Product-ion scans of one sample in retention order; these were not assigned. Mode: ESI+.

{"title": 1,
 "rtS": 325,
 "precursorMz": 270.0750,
 "peak_list": [[93.9763, 41], [122.0587, 100], [128.9481, 35], [137.9685, 51], [143.0347, 28], [153.0488, 30], [155.8582, 63], [160.9092, 63], [172.9305, 34], [181.8816, 65], [184.9890, 69], [187.0191, 25], [187.8709, 33], [196.8667, 24], [196.9871, 24], [202.9290, 71], [203.9477, 27], [210.9330, 28], [225.8689, 25], [228.2302, 71], [228.2403, 26], [230.0639, 37], [230.1397, 70], [230.9401, 34], [231.1717, 29], [253.1577, 35], [256.1220, 25], [266.8925, 33]]}

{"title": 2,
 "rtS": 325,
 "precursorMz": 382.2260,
 "peak_list": [[113.9744, 69], [155.9868, 21], [185.0275, 27], [187.1525, 21], [226.8785, 30], [231.0400, 30], [238.8759, 24], [254.8668, 100], [254.8831, 26], [255.8707, 24], [281.1346, 37], [291.0833, 24], [295.3670, 27], [299.1396, 38], [299.9553, 26], [300.8654, 36], [301.8722, 32], [309.0935, 62], [325.1124, 51], [332.1234, 21], [340.2434, 46], [341.0137, 47], [341.0928, 95], [341.1798, 28], [342.0070, 27], [344.0494, 24], [365.1525, 48], [368.2371, 27]]}

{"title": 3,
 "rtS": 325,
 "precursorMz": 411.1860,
 "peak_list": [[81.0719, 75], [155.0673, 77], [163.1508, 67], [171.1212, 98], [192.1824, 66], [212.9112, 69], [216.1287, 56], [240.0781, 66], [240.1109, 55], [244.7887, 66], [259.0672, 61], [261.2610, 62], [263.9504, 59], [264.9042, 57], [266.9727, 61], [270.1406, 80], [285.7895, 54], [289.7985, 56], [301.8503, 56], [306.9306, 61], [312.1559, 64], [322.0197, 62], [327.0623, 72], [346.9389, 79], [353.0818, 100], [354.9625, 93], [370.9798, 92], [372.1595, 57]]}

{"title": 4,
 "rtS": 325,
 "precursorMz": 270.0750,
 "peak_list": [[124.0837, 48], [149.0224, 26], [150.0099, 27], [155.8604, 26], [160.9103, 60], [163.0760, 27], [171.9264, 23], [172.8584, 48], [172.9063, 26], [175.0107, 23], [182.8676, 35], [184.8551, 26], [187.0161, 22], [190.9447, 30], [191.9388, 30], [204.9486, 22], [210.8843, 20], [212.8667, 71], [212.8776, 21], [212.8952, 42], [215.1709, 32], [225.8573, 33], [225.8692, 100], [228.9002, 35], [228.9615, 22], [230.1369, 75], [230.8772, 31], [231.0466, 35]]}

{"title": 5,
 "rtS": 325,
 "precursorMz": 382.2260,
 "peak_list": [[113.9667, 45], [173.1299, 19], [180.9695, 24], [194.9185, 23], [201.0465, 43], [210.8771, 25], [215.0862, 24], [254.8687, 92], [254.9784, 25], [276.1323, 19], [291.0801, 25], [296.0346, 36], [299.1865, 32], [300.8712, 40], [300.9052, 19], [300.9797, 21], [309.0883, 56], [311.3015, 30], [340.2021, 20], [340.3520, 55], [341.0342, 23], [341.1039, 75], [341.1960, 100], [342.0915, 27], [347.3022, 25], [365.1604, 39], [367.1664, 22], [367.2000, 22]]}

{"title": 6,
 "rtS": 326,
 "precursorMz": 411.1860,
 "peak_list": [[107.0861, 23], [163.1534, 25], [177.1644, 66], [246.9999, 25], [255.0976, 50], [255.9517, 20], [261.1120, 26], [262.8319, 45], [268.8604, 35], [278.8970, 25], [284.0374, 32], [284.7970, 20], [284.9916, 44], [289.3610, 26], [292.9170, 23], [294.9990, 25], [312.7512, 100], [324.3214, 20], [324.9135, 34], [327.7233, 20], [348.9640, 21], [351.8346, 42], [355.1613, 25], [368.2024, 19], [369.1283, 39], [369.2166, 48], [381.6571, 18], [411.1801, 54]]}

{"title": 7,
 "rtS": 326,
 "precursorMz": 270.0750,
 "peak_list": [[95.0870, 53], [107.0833, 34], [124.0829, 46], [137.9637, 30], [142.0689, 84], [155.8587, 29], [159.0958, 30], [171.9171, 68], [172.9371, 31], [190.9471, 58], [192.0222, 47], [196.1071, 31], [199.1519, 76], [211.0502, 36], [212.8813, 100], [225.8648, 89], [227.2520, 32], [228.2717, 42], [229.2126, 35], [230.1324, 57], [230.9031, 33], [231.9122, 42], [233.0355, 55], [235.0984, 32], [251.2344, 47], [252.0841, 35], [255.1548, 32], [265.0502, 31]]}

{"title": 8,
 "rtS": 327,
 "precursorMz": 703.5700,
 "peak_list": [[81.0329, 29], [82.1025, 34], [102.0652, 29], [106.9329, 58], [127.1561, 35], [171.1043, 30], [207.1445, 30], [216.0724, 51], [250.9260, 51], [265.0698, 34], [281.0541, 32], [285.9156, 32], [309.1051, 46], [326.0516, 65], [326.1288, 100], [410.8741, 29], [449.2612, 28], [454.5337, 39], [471.3199, 36], [500.7175, 31], [528.0198, 35], [557.0847, 37], [568.0939, 40], [577.7449, 28], [626.8491, 28], [646.5066, 65], [662.4227, 30], [684.1387, 41]]}

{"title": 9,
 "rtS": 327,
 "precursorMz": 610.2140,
 "peak_list": [[73.0496, 14], [221.0676, 5], [221.0831, 19], [221.0955, 28], [267.0000, 26], [268.0005, 13], [281.0485, 37], [282.0541, 11], [285.9942, 5], [310.1023, 6], [355.0696, 100], [356.0728, 29], [357.0553, 5], [357.0758, 19], [369.2174, 7], [372.1070, 5], [390.0994, 6], [400.9795, 9], [402.9859, 9], [415.0411, 7], [415.2706, 6], [445.6949, 7], [474.4973, 5], [489.0770, 12], [490.0594, 7], [499.4602, 5], [511.0234, 5], [592.4148, 6]]}

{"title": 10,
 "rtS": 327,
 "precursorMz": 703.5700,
 "peak_list": [[89.0594, 88], [139.0897, 59], [150.0006, 72], [155.0694, 95], [157.0898, 70], [187.0938, 50], [207.0704, 71], [265.0691, 78], [281.1071, 85], [309.1134, 47], [350.2686, 56], [416.7886, 51], [418.8723, 94], [423.1719, 68], [428.9519, 100], [433.7085, 44], [435.2534, 51], [499.5015, 56], [509.3387, 47], [525.2123, 44], [528.5332, 73], [535.6040, 44], [553.7604, 63], [621.3936, 52], [622.9638, 60], [629.2327, 80], [666.3170, 56], [689.2529, 52]]}

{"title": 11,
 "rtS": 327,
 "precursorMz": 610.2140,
 "peak_list": [[73.0486, 20], [87.0477, 4], [133.0767, 13], [133.0840, 5], [155.0677, 5], [221.0859, 30], [222.0808, 7], [223.0880, 6], [266.9948, 24], [269.0001, 9], [281.0486, 15], [288.9125, 4], [302.8136, 8], [316.7038, 5], [326.9610, 8], [342.0767, 7], [355.0704, 100], [356.0727, 33], [357.0588, 11], [409.1381, 7], [415.0385, 17], [416.3245, 6], [468.0116, 10], [484.7614, 10], [497.9409, 5], [498.1478, 10], [526.6732, 6], [556.2682, 7]]}

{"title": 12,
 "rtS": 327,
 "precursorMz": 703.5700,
 "peak_list": [[129.0572, 24], [149.0567, 46], [155.0197, 48], [155.0696, 21], [187.0979, 46], [193.0490, 24], [237.0835, 26], [293.0783, 28], [379.1436, 29], [380.1130, 21], [415.8797, 100], [423.1719, 29], [430.2841, 21], [453.1575, 66], [453.1835, 55], [481.1609, 28], [485.7536, 22], [496.2802, 24], [505.2625, 21], [521.1782, 45], [530.0322, 26], [537.0475, 62], [542.3608, 24], [554.0613, 21], [580.5656, 21], [600.8041, 25], [623.4320, 23], [703.5630, 23]]}

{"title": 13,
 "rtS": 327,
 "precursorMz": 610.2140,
 "peak_list": [[73.0327, 5], [197.0468, 10], [205.0764, 4], [221.0872, 34], [222.0867, 9], [266.9966, 15], [267.9824, 8], [268.0085, 9], [268.9920, 4], [281.0542, 35], [282.0526, 14], [283.0470, 5], [309.1056, 4], [355.0697, 100], [356.0634, 41], [356.1447, 6], [357.0656, 10], [358.0717, 6], [361.4379, 4], [367.3981, 5], [383.8734, 4], [400.9812, 8], [415.0369, 10], [417.0377, 7], [423.9980, 5], [424.8234, 4], [490.0468, 4], [545.1686, 9]]}

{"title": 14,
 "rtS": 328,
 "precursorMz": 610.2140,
 "peak_list": [[150.0243, 8], [209.0070, 9], [221.0846, 43], [266.9934, 57], [267.9969, 10], [281.0546, 55], [281.0739, 13], [283.0521, 7], [310.3185, 11], [324.7501, 6], [326.9580, 8], [348.9931, 11], [355.0694, 100], [356.0504, 23], [356.0740, 44], [357.0686, 20], [360.2727, 8], [367.7977, 9], [371.1033, 9], [386.0985, 16], [400.9821, 16], [400.9991, 8], [401.9819, 8], [486.6525, 9], [489.1082, 7], [501.6634, 9], [507.6740, 9], [545.1763, 8]]}

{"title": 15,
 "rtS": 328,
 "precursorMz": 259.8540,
 "peak_list": [[61.0091, 6], [95.9421, 4], [100.0204, 4], [119.0813, 6], [132.9453, 5], [133.0019, 100], [134.0089, 7], [136.0280, 3], [153.0434, 6], [154.9420, 5], [158.9233, 3], [160.9652, 3], [174.0227, 3], [178.1646, 4], [178.9549, 4], [178.9668, 4], [189.8682, 35], [201.0445, 4], [204.9495, 6], [219.1304, 6], [219.9843, 9], [219.9936, 5], [221.1103, 3], [221.9840, 4], [233.1282, 3], [244.1434, 3]]}

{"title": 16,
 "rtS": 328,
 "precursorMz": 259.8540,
 "peak_list": [[74.0031, 5], [92.9792, 8], [100.0245, 6], [104.9696, 9], [110.9757, 11], [132.9882, 33], [133.0012, 100], [134.9972, 12], [136.9709, 9], [154.9710, 16], [162.8836, 5], [178.9142, 6], [178.9633, 5], [180.9663, 20], [188.0311, 6], [196.9309, 6], [201.9036, 11], [203.0531, 7], [204.9526, 7], [209.0099, 8], [214.0734, 8], [214.0902, 9], [217.1140, 7], [217.9474, 10], [218.0515, 12], [219.0625, 16], [221.1169, 5], [223.0553, 6]]}

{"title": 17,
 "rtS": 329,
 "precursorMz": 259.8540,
 "peak_list": [[88.0256, 10], [100.0232, 16], [119.0860, 9], [132.9995, 100], [134.9900, 10], [135.0024, 9], [137.9691, 9], [147.0840, 8], [151.0718, 8], [156.9226, 9], [161.1662, 17], [165.0455, 9], [175.1310, 10], [175.1535, 9], [178.9288, 8], [187.0992, 9], [201.0423, 7], [201.1431, 7], [204.9616, 7], [215.0698, 7], [216.1780, 10], [217.9588, 17], [219.0633, 17], [222.0173, 10], [222.1815, 23], [222.9597, 11], [243.0953, 7], [245.0906, 8]]}

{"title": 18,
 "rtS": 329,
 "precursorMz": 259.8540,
 "peak_list": [[60.0049, 16], [94.0463, 8], [100.0195, 5], [132.9364, 6], [133.0025, 100], [135.0036, 9], [135.0908, 12], [139.9641, 13], [148.9403, 5], [151.0728, 5], [160.9623, 7], [168.9119, 5], [176.9305, 16], [178.8635, 8], [198.9702, 6], [200.9051, 8], [202.0820, 5], [203.1074, 10], [204.9480, 18], [219.0573, 6], [219.9343, 9], [220.0608, 5], [220.1210, 15], [221.0204, 9], [222.0514, 5], [233.0540, 7], [239.0505, 12], [242.1470, 7]]}

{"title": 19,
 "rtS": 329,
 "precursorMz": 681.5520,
 "peak_list": [[89.0611, 82], [151.1412, 96], [179.0321, 77], [183.1896, 64], [220.9407, 70], [221.0891, 76], [228.9566, 69], [232.1842, 80], [263.2878, 68], [281.0495, 54], [328.8529, 54], [368.3564, 57], [378.3976, 55], [387.7174, 58], [429.0856, 77], [457.8087, 57], [467.1963, 58], [482.9680, 54], [503.4340, 54], [508.8147, 73], [508.9045, 78], [509.2549, 66], [531.4694, 81], [540.2823, 82], [544.8537, 100], [560.0952, 61], [583.3412, 64], [589.2722, 55]]}

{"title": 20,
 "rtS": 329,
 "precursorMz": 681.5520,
 "peak_list": [[89.0621, 29], [133.0854, 55], [136.9976, 24], [308.2173, 44], [328.8938, 65], [341.0132, 82], [342.0206, 52], [354.9325, 100], [355.0578, 30], [370.1053, 64], [372.2245, 23], [373.3448, 24], [397.6912, 68], [419.0773, 40], [425.8883, 73], [429.0934, 46], [437.8235, 40], [448.2595, 33], [456.1268, 32], [462.7887, 47], [480.3778, 70], [496.2368, 72], [501.8253, 35], [513.1749, 32], [536.7100, 35], [537.0035, 26], [560.0533, 24], [649.3928, 31]]}

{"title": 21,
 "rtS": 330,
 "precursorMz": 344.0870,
 "peak_list": [[128.8762, 5], [172.8594, 13], [172.8678, 8], [173.8654, 5], [174.8770, 4], [180.9799, 4], [215.8703, 4], [217.8664, 7], [218.8636, 10], [219.8606, 7], [260.8700, 4], [262.8568, 3], [301.0814, 5], [302.0766, 5], [303.0952, 100], [304.0988, 20], [305.0925, 43], [306.0786, 4], [306.0977, 5], [321.1075, 13], [323.0932, 5], [324.1081, 4]]}

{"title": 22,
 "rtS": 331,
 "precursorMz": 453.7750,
 "peak_list": [[84.0484, 24], [111.0481, 15], [138.1236, 19], [145.0635, 19], [155.0719, 33], [244.9266, 23], [262.8036, 33], [279.9618, 27], [308.9256, 15], [318.8917, 27], [326.9721, 17], [345.1553, 17], [353.8177, 41], [371.1646, 60], [371.9160, 19], [372.9990, 17], [373.2977, 19], [385.1395, 17], [409.1304, 17], [412.9867, 21], [413.2655, 100], [413.3085, 52], [414.2558, 56], [415.0703, 15], [415.2443, 24], [421.8160, 17], [424.7963, 15], [431.2360, 21]]}

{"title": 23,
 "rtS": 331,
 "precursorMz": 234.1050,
 "peak_list": [[86.0993, 8], [96.0750, 8], [101.9915, 6], [108.9648, 9], [110.9766, 16], [113.9399, 39], [126.0938, 5], [131.9478, 7], [137.9672, 6], [143.0806, 6], [147.9996, 6], [151.9219, 17], [154.9664, 15], [155.9770, 6], [163.1487, 7], [178.0340, 7], [189.9323, 7], [193.0526, 8], [194.0781, 12], [194.9542, 28], [195.9315, 100], [196.0131, 7], [198.1941, 5], [213.9414, 9], [215.0240, 7], [218.0455, 6], [219.0419, 14], [219.9314, 5]]}

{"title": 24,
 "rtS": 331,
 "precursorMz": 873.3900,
 "peak_list": [[171.1158, 24], [180.1093, 27], [321.1815, 63], [416.4807, 54], [419.0522, 55], [467.9979, 34], [539.3721, 57], [541.2347, 28], [541.8961, 42], [558.7369, 29], [579.5488, 25], [592.0974, 29], [631.3335, 66], [641.9707, 30], [645.5085, 29], [656.5613, 27], [664.1495, 27], [668.5018, 40], [680.8688, 46], [710.8393, 40], [723.7128, 45], [738.2014, 25], [750.3289, 58], [772.2723, 57], [793.0648, 40], [811.8270, 100], [831.3174, 25], [833.0492, 27]]}

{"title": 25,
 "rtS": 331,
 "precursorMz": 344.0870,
 "peak_list": [[145.8733, 6], [172.8609, 17], [174.8769, 9], [190.8694, 5], [215.8769, 3], [219.8566, 8], [219.8777, 4], [243.8922, 4], [262.8540, 3], [301.0773, 6], [303.0941, 100], [304.0960, 34], [305.0905, 46], [321.1044, 16], [322.1104, 3], [323.1019, 7], [323.1150, 5]]}

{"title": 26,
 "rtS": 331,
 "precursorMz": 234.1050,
 "peak_list": [[85.9463, 4], [92.9680, 7], [93.0706, 14], [112.9466, 5], [113.9365, 11], [113.9439, 4], [122.9363, 25], [126.9763, 5], [133.9723, 5], [138.9680, 8], [151.9223, 5], [153.9776, 5], [161.9137, 5], [166.9610, 4], [181.1600, 7], [193.9321, 7], [194.9485, 24], [194.9607, 7], [194.9982, 16], [195.0248, 6], [195.0382, 5], [195.9329, 100], [196.0135, 6], [196.0788, 7], [196.9385, 4], [199.1436, 11], [213.9458, 7], [215.0979, 6]]}

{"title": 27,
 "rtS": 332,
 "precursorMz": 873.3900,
 "peak_list": [[73.0281, 28], [177.1115, 30], [207.0578, 47], [217.1162, 25], [265.1803, 25], [340.0426, 53], [373.1681, 65], [427.0606, 27], [440.1605, 42], [485.4101, 30], [577.5594, 38], [580.7264, 100], [583.1194, 33], [586.0178, 41], [596.2380, 35], [600.8215, 46], [624.4902, 26], [638.5399, 24], [644.8272, 44], [669.6857, 41], [676.4805, 25], [700.4808, 27], [706.4595, 44], [708.4742, 65], [781.3354, 65], [813.1740, 32], [825.2272, 62], [861.6042, 54]]}

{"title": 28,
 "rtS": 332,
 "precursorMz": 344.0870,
 "peak_list": [[162.0759, 4], [168.8688, 5], [170.8732, 5], [172.8611, 53], [174.8794, 4], [186.9240, 4], [190.8681, 11], [203.9981, 5], [211.8592, 6], [218.8611, 4], [219.8611, 25], [230.8734, 5], [237.8790, 8], [247.8019, 7], [258.8696, 7], [260.8929, 5], [261.8798, 6], [262.8537, 4], [265.8593, 9], [289.0730, 6], [301.0803, 6], [301.1908, 6], [303.0959, 100], [304.0972, 14], [305.0901, 98], [306.0980, 10], [321.1028, 20], [323.0989, 9]]}

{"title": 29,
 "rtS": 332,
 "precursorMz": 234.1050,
 "peak_list": [[55.0549, 5], [66.9356, 9], [83.9282, 4], [92.9669, 8], [107.0839, 8], [107.9637, 8], [113.9364, 10], [114.9404, 3], [116.9723, 5], [122.9342, 7], [126.9635, 3], [131.9625, 3], [151.0011, 3], [152.9540, 4], [154.9655, 4], [166.9559, 4], [179.1055, 9], [183.9115, 3], [192.0268, 5], [192.9316, 4], [193.0882, 20], [194.0110, 6], [194.9545, 14], [195.9320, 100], [204.0764, 5], [210.9390, 4], [219.1217, 4], [220.1270, 13]]}

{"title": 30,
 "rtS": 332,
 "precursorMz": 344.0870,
 "peak_list": [[139.0335, 6], [155.0689, 5], [172.8623, 38], [174.8783, 11], [189.0153, 6], [190.8725, 8], [205.1703, 3], [215.8651, 11], [219.8533, 5], [219.8637, 9], [221.0338, 8], [225.8630, 4], [237.8716, 11], [243.8812, 9], [246.8772, 4], [248.8892, 3], [258.0503, 4], [258.8792, 5], [262.8374, 6], [262.8604, 8], [303.0955, 100], [304.0995, 9], [304.1131, 3], [305.0945, 51], [322.1081, 4], [323.1132, 11], [326.1205, 10], [329.2867, 4]]}

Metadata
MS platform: Xevo TQ MS
Run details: run type: blank
Data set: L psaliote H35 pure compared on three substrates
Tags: Hyperparasite fungi
